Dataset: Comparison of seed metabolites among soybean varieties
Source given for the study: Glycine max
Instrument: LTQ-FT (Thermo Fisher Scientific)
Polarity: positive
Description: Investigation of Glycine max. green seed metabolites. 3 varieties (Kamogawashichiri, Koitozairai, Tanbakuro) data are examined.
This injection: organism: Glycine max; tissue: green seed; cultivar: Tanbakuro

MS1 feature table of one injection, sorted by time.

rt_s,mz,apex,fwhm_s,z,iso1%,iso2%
2420,574.491,1.4e3,40,-,-,-
2420,304.640,1.4e3,43,-,-,-
2420,778.538,1.2e3,20,-,-,-
2420,685.417,1.1e3,29,-,-,-
2420,811.445,9.8e2,13,-,-,-
2420,369.227,9.7e2,29,-,-,-
2422,609.294,2.9e3,11,-,-,-
2422,1118.639,2.4e3,133,1,73,-
2422,783.563,1.3e3,28,-,-,-
2422,810.829,1.2e3,52,-,-,-
2422,610.260,1.1e3,46,-,-,-
2422,756.536,9.1e2,16,-,-,-
2424,781.572,4.3e3,169,-,-,-
2424,559.342,1.4e3,16,-,-,-
2424,756.595,1.3e3,77,-,-,-
2424,714.519,1.2e3,11,-,-,-
2427,781.497,2.3e3,236,-,-,-
2427,369.250,1.3e3,39,-,-,-
2427,369.264,1.0e3,14,-,-,-
2427,1102.580,8.7e2,24,-,-,-
2429,1140.617,1.8e3,68,-,-,-
2429,810.328,1.4e3,52,-,-,-
2431,832.569,1.5e3,16,-,-,-
2431,740.499,1.2e3,18,-,-,-
2431,746.468,1.0e3,25,-,-,-
2431,1147.757,9.8e2,16,-,-,-
2431,369.232,8.9e2,16,-,-,-
2431,685.504,8.4e2,20,-,-,-
2433,378.016,2.5e3,59,-,-,-
2433,781.531,1.9e3,69,-,-,-
2433,810.393,1.4e3,69,-,-,-
2436,391.287,1.6e3,46,-,-,-
2436,1102.791,1.4e3,81,-,-,-
2436,796.550,1.4e3,52,-,-,-
2436,686.452,1.1e3,42,-,-,-
2436,810.349,1.1e3,36,-,-,-
2436,810.962,1.1e3,84,-,-,-
2436,780.660,9.6e2,16,-,-,-
2438,745.524,1.9e3,60,-,-,-
2438,1133.793,1.9e3,46,-,-,-
